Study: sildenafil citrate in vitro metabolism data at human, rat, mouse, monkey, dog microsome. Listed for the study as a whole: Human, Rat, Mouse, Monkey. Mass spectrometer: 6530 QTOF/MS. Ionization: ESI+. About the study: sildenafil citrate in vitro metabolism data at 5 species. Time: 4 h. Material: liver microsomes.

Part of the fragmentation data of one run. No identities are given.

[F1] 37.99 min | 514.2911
100.046 12
101.050 33
105.070 28
117.054 26
151.073 27
153.051 77
161.054 27
171.096 64
171.126 58
186.122 37
229.912 36
232.063 12
263.754 36
279.228 30
298.851 33
301.120 12
302.222 17
302.330 14
304.885 43
325.171 22
325.831 12
350.832 18
351.162 100
352.917 43
363.803 61
384.802 26
397.149 18
475.727 44

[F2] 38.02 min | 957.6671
102.054 67
110.073 49
120.081 64
129.103 100
130.060 47
130.100 47
136.076 84
225.115 40
226.119 36
227.101 34
240.123 62
255.153 34
286.155 31
373.197 38
412.246 40
517.800 36
620.319 30
703.118 40
757.420 39
799.725 41
847.484 35
909.649 34
910.928 34
924.550 38
936.841 35
944.110 31
946.363 50
955.658 39

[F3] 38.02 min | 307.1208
115.064 24
118.041 28
128.942 100
129.091 28
131.964 57
133.059 38
136.877 24
138.964 55
140.994 30
144.922 31
146.038 47
147.079 22
150.952 68
161.060 98
164.943 24
165.910 29
172.951 50
174.028 31
189.049 28
199.043 22
202.022 71
202.911 40
203.023 32
213.036 26
215.029 64
217.048 45
217.236 28
244.868 41

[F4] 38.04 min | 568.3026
100.046 100
101.000 5
101.047 19
112.044 7
125.096 10
126.092 11
134.094 26
158.041 5
159.092 5
160.997 35
161.084 21
171.057 6
177.054 9
208.267 8
210.081 10
223.913 6
225.938 7
232.996 10
271.128 6
272.743 7
318.791 9
353.734 11
387.816 7
391.150 12
453.231 7
457.397 5
461.361 6
482.050 7

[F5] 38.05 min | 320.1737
101.050 27
101.081 12
116.975 12
120.102 7
132.898 12
132.966 15
144.939 6
147.011 23
149.024 8
158.913 11
158.959 21
176.969 22
177.062 36
182.899 23
184.898 9
186.919 13
187.926 7
201.056 14
202.912 100
203.927 9
216.954 11
220.920 85
225.880 30
228.890 24
244.877 32
250.853 11
258.871 49
292.036 7

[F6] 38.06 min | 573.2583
119.084 9
120.089 6
133.092 15
156.974 12
159.090 21
172.937 7
269.191 11
279.813 11
309.102 7
329.012 16
343.148 7
369.697 6
370.195 7
372.845 10
383.134 6
384.783 10
396.199 9
420.796 7
429.795 10
435.205 7
450.789 11
457.217 7
501.234 9
502.249 7
513.267 7
532.082 18
535.290 8
573.260 100

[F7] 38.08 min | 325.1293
112.965 21
124.975 10
127.874 36
132.912 13
132.959 9
135.025 35
144.978 13
146.934 18
156.971 8
160.888 24
165.885 45
176.884 19
180.979 25
184.904 80
186.914 64
192.929 12
202.909 100
205.917 15
209.082 8
209.893 10
220.918 81
222.895 8
230.913 21
240.880 15
244.877 89
262.835 12
262.895 21
264.886 37

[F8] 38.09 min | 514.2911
100.046 58
105.063 48
163.997 21
176.886 9
191.178 51
195.118 25
203.021 78
206.976 48
236.844 39
245.891 33
253.247 15
254.886 20
264.936 40
264.996 9
279.813 34
302.328 14
303.840 21
310.952 22
342.860 16
347.080 29
349.958 10
354.260 12
362.796 14
392.874 64
393.859 100
410.793 9
453.001 9
469.252 14

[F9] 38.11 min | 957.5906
110.070 42
129.103 100
139.050 28
155.092 42
201.123 48
209.080 25
229.110 24
231.124 24
236.105 36
246.177 36
251.114 39
337.130 28
376.161 34
445.278 22
506.235 22
507.215 41
585.372 27
625.358 28
635.339 25
642.354 27
680.344 37
695.414 27
777.400 32
879.177 51
890.201 30
917.494 26
940.952 25
943.848 25

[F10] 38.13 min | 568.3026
100.047 100
100.099 4
101.057 18
112.088 9
113.018 3
117.870 3
192.988 3
197.115 13
215.098 7
249.168 2
276.983 15
278.976 3
280.152 18
287.198 6
338.881 3
348.850 3
354.898 4
374.362 3
376.736 3
382.134 3
401.254 4
424.173 3
477.548 5
486.811 3
487.341 3
497.157 3
499.928 5
518.718 3

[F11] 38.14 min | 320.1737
100.051 100
100.137 19
104.955 13
107.082 7
108.087 5
109.104 55
111.916 6
112.868 35
113.058 33
118.921 10
127.057 10
136.915 44
138.003 18
140.909 11
143.917 48
144.130 10
172.821 5
173.055 5
177.063 5
184.900 57
186.908 30
198.832 13
201.117 23
202.917 5
220.907 10
244.885 5
285.212 5
287.262 5

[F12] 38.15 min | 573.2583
104.963 5
109.104 14
119.080 31
152.083 27
203.981 21
232.021 5
263.104 9
271.114 20
289.139 16
291.099 13
308.867 6
321.751 7
344.130 9
344.897 18
348.163 7
354.925 17
356.208 6
356.820 6
382.791 12
405.203 11
419.792 6
430.800 9
475.857 25
484.276 6
498.118 7
501.245 26
502.216 7
573.257 100

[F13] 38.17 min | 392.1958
108.039 54
112.965 57
127.024 76
128.961 67
141.909 42
172.863 96
180.846 32
186.912 32
196.848 26
198.854 52
202.918 64
205.816 38
210.847 47
214.928 63
216.941 26
218.862 25
224.870 48
229.002 71
258.868 48
260.904 46
262.885 39
274.841 100
277.876 34
292.855 48
297.027 30
309.820 31
330.174 24
363.249 41

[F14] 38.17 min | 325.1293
115.005 32
116.920 14
127.875 35
128.875 15
128.960 17
132.979 33
134.961 21
136.932 21
140.913 33
149.103 21
155.866 40
160.954 19
162.929 19
163.923 29
173.969 15
176.953 11
180.944 23
184.044 19
184.898 34
196.962 18
202.911 100
219.878 10
220.919 97
224.898 16
228.880 37
244.873 28
262.885 14
280.899 18

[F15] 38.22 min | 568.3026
100.052 100
101.020 21
101.051 45
112.039 18
120.076 14
136.061 56
143.063 28
176.049 8
190.092 17
212.042 29
215.920 17
239.142 10
303.363 13
322.808 13
336.080 14
338.800 26
347.081 26
370.882 40
386.755 8
414.340 9
423.326 9
445.765 46
458.340 8
458.877 22
470.334 9
547.528 19
555.225 8
561.325 8

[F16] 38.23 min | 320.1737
100.048 54
112.992 9
113.961 12
120.947 8
122.990 28
129.018 11
132.914 33
140.904 30
140.963 42
142.946 36
153.890 38
155.803 6
159.912 7
178.962 10
182.916 7
184.897 15
184.952 35
185.917 12
186.903 17
191.891 20
200.924 31
202.915 100
203.179 7
205.055 6
223.020 5
226.876 20
244.886 28
267.043 7

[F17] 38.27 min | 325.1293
100.045 24
108.961 21
110.071 29
114.978 11
116.971 31
126.876 20
127.873 77
128.941 38
132.923 15
134.965 31
138.962 18
158.913 19
160.956 24
161.983 11
162.924 23
170.863 41
182.934 22
184.894 55
188.913 10
193.878 25
196.906 23
199.948 12
202.909 100
220.917 84
239.887 29
244.878 39
262.893 27
264.879 14

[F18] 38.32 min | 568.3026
100.046 31
100.944 24
157.110 25
171.061 52
198.937 33
231.042 14
238.153 12
282.055 27
312.783 10
318.937 77
319.126 10
347.654 9
354.885 10
358.311 12
360.825 16
373.287 9
373.720 12
378.718 11
391.931 10
399.743 12
434.771 43
445.865 9
446.373 9
466.808 23
470.988 24
474.744 100
490.066 10
495.898 9

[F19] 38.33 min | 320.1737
103.066 6
128.910 21
134.920 60
136.915 17
140.959 63
144.912 73
144.994 6
145.916 13
154.957 32
156.951 46
162.978 7
164.828 56
175.049 6
177.118 7
183.977 7
188.919 22
202.913 100
204.981 21
207.782 6
220.920 51
243.947 8
244.884 21
256.128 6
274.826 7
300.195 6
303.744 6

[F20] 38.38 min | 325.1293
105.029 18
122.968 12
123.118 10
128.943 13
131.051 7
135.998 5
138.970 6
147.028 8
152.954 8
157.903 15
163.963 5
164.918 7
178.911 14
184.898 6
184.921 3
196.846 17
202.908 100
206.945 14
220.918 21
221.925 14
223.973 8
244.875 4
246.813 5
262.867 14
312.798 5
314.878 9
318.787 7
322.799 4

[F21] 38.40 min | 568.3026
100.045 100
101.059 15
133.090 21
224.896 37
241.828 11
306.907 17
317.210 10
329.372 22
334.917 8
344.841 11
349.086 9
365.794 10
383.831 12
384.005 13
389.780 7
402.764 14
429.009 8
430.844 14
450.377 7
459.088 8
459.714 8
475.805 10
506.543 7
509.114 7
521.441 8
535.861 8
541.719 9
559.698 10

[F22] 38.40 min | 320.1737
100.049 18
101.043 6
112.964 15
118.917 22
128.960 27
133.913 17
140.961 24
144.915 27
145.010 22
157.921 11
160.955 35
161.058 6
169.885 12
172.002 11
175.943 14
176.112 15
177.955 34
177.994 7
178.971 18
184.900 58
190.919 11
198.927 14
199.924 29
201.913 25
202.905 100
212.986 19
220.927 18
234.843 6

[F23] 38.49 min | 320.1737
112.964 36
113.056 61
117.016 8
122.945 32
125.922 37
127.084 19
128.960 89
130.956 80
140.917 41
144.925 45
154.960 47
156.958 16
157.196 11
160.978 23
165.928 11
168.905 29
184.896 38
189.900 19
190.061 24
193.208 8
196.963 26
202.909 100
203.203 19
203.879 34
221.878 32
222.891 11
229.009 8
244.877 15

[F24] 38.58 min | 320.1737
102.052 57
104.081 7
109.063 36
112.967 25
114.986 13
116.974 17
117.142 7
118.896 5
119.931 31
123.083 8
132.918 8
138.060 23
140.111 6
141.960 12
142.946 7
162.114 7
174.913 5
182.866 47
184.894 100
185.057 5
185.936 12
185.968 6
186.912 12
188.902 19
202.915 98
204.931 14
244.739 5
244.882 28

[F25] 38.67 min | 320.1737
100.930 70
102.959 29
103.034 74
111.904 11
116.980 7
120.950 25
125.015 74
128.944 13
132.975 25
134.957 10
139.944 13
140.959 100
141.102 7
141.916 35
146.931 16
148.837 30
150.954 54
173.900 19
173.959 9
184.867 48
189.911 71
198.929 43
202.913 62
203.908 39
244.884 50
248.038 8
286.852 24

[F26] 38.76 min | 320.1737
107.146 8
113.967 27
128.944 15
130.046 20
137.092 13
137.909 33
140.962 72
141.863 7
142.941 43
144.912 19
156.952 17
157.086 9
164.976 43
172.960 45
178.935 10
182.910 15
184.917 13
185.121 14
186.908 22
187.920 29
187.961 9
188.912 18
202.904 100
220.918 17
227.746 7
241.165 12
304.863 41
307.054 8

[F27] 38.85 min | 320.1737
109.059 21
117.064 9
123.000 9
125.059 44
128.941 12
132.121 7
140.956 50
144.918 46
153.950 14
156.955 100
157.110 7
160.959 11
162.900 62
162.944 26
177.876 9
184.901 12
186.917 37
195.981 11
196.975 13
198.934 18
198.984 33
199.052 8
201.919 17
202.910 85
220.744 7
224.874 30
246.888 10
299.111 7

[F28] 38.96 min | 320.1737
108.979 5
112.868 12
116.923 15
120.945 18
125.022 8
129.903 13
130.048 13
130.157 21
130.884 14
134.913 7
140.915 7
140.953 10
144.919 45
159.993 25
160.952 20
171.943 11
184.894 100
185.056 8
186.915 39
193.823 9
197.847 12
200.910 8
202.913 41
242.888 9
242.929 4
262.887 9
295.029 4
298.350 4

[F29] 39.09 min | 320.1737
114.009 77
114.044 17
114.943 34
124.943 26
129.950 12
132.982 21
137.182 10
140.911 39
140.948 56
161.914 41
169.859 8
172.998 44
173.921 20
176.904 21
184.898 32
200.930 12
202.913 100
212.996 14
220.930 59
228.932 17
241.040 8
260.328 8
271.223 8
281.843 8
297.846 9
312.098 8
312.156 10
313.061 8

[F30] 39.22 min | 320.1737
104.991 15
117.940 11
120.959 8
122.943 47
123.029 17
123.078 6
123.911 6
129.943 13
135.970 18
136.930 7
144.914 9
144.939 20
145.005 16
161.172 8
178.976 9
182.927 9
186.915 8
187.102 5
188.916 12
189.912 13
191.968 16
196.968 55
197.859 7
198.920 10
201.952 10
202.909 100
216.925 17
255.048 5

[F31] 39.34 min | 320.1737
111.872 51
113.970 10
116.961 9
120.917 17
124.957 11
130.082 25
132.931 8
134.890 12
140.907 36
140.992 11
152.953 22
156.957 17
160.972 8
161.893 57
162.914 23
171.862 22
172.948 9
186.920 23
190.914 64
191.173 7
195.059 51
198.935 50
200.904 41
202.911 100
204.952 16
219.780 7
248.107 7
307.315 7

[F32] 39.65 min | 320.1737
104.923 43
107.085 26
130.887 20
132.962 32
136.918 30
140.959 100
141.031 8
144.912 35
152.922 10
158.932 47
159.897 49
162.904 14
167.004 42
178.899 38
189.219 20
192.909 17
198.919 24
202.913 45
203.876 12
204.825 64
211.044 11
216.937 9
220.916 15
232.756 17
236.212 30
264.756 9
276.064 14
276.105 10

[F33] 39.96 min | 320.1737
100.923 59
132.969 45
136.926 40
136.956 16
140.923 32
141.993 45
154.970 45
156.968 42
158.106 13
170.930 33
172.966 20
174.066 14
182.926 50
182.974 19
183.904 75
183.986 74
184.899 51
188.901 29
189.077 95
202.909 100
204.925 46
230.004 21
230.180 16
233.040 19
252.809 14
256.084 13
276.822 32

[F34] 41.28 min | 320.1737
102.065 8
108.058 10
127.029 12
128.950 20
129.880 18
129.902 12
132.965 31
137.893 15
140.917 100
144.912 28
149.924 27
156.890 19
156.970 30
159.948 26
160.908 56
176.041 14
179.983 11
195.206 15
198.877 15
198.935 26
201.939 11
202.906 64
208.929 27
220.914 30
233.108 14
256.828 9
281.983 8
306.170 10

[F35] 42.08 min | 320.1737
111.880 66
111.912 15
113.974 41
126.932 50
129.023 10
130.954 40
131.861 60
133.036 21
139.946 22
140.958 26
142.011 58
144.918 99
146.102 11
160.902 56
161.063 100
162.115 49
168.917 62
169.917 30
172.161 13
176.104 15
179.950 59
184.932 66
185.001 28
198.930 86
200.892 27
209.875 11
215.024 12
217.061 38

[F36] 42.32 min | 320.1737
110.982 53
111.152 12
114.935 24
119.981 11
121.954 11
122.957 13
127.993 66
129.965 20
137.914 70
140.961 55
142.951 48
144.906 100
154.926 16
172.115 19
178.833 17
179.860 9
190.168 10
190.214 13
198.973 9
202.064 79
202.897 25
203.154 10
223.013 12
226.915 16
244.172 9
261.803 10

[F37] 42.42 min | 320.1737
100.974 86
114.016 10
115.035 56
118.005 11
123.986 11
128.944 52
134.995 14
140.959 99
142.930 76
143.083 10
161.998 11
162.920 10
165.092 100
168.901 50
196.971 49
202.088 20
202.907 33
204.901 67
217.047 33
231.215 23
231.865 64
232.054 15
254.078 38
264.935 17
270.337 10
294.963 10
304.742 21
315.975 11

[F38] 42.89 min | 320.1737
100.953 27
112.924 8
112.980 20
113.071 59
124.161 9
132.989 55
143.915 26
144.936 27
146.903 23
151.983 8
156.963 9
157.048 15
157.972 7
163.923 36
176.047 18
182.902 24
184.864 13
184.896 37
188.913 31
189.051 22
202.901 16
230.087 100
230.273 8
241.903 7
245.827 8
277.708 8
306.190 9
310.197 8

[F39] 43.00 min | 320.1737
100.928 43
102.944 65
107.897 10
113.982 29
127.129 11
132.922 65
134.961 28
140.079 19
140.959 46
145.913 34
156.955 73
160.911 41
170.018 13
172.107 18
173.899 15
181.032 23
182.039 10
182.831 13
183.044 35
186.915 59
188.906 100
198.932 43
200.897 39
202.904 100
247.283 13
293.106 12
294.722 12
315.973 10
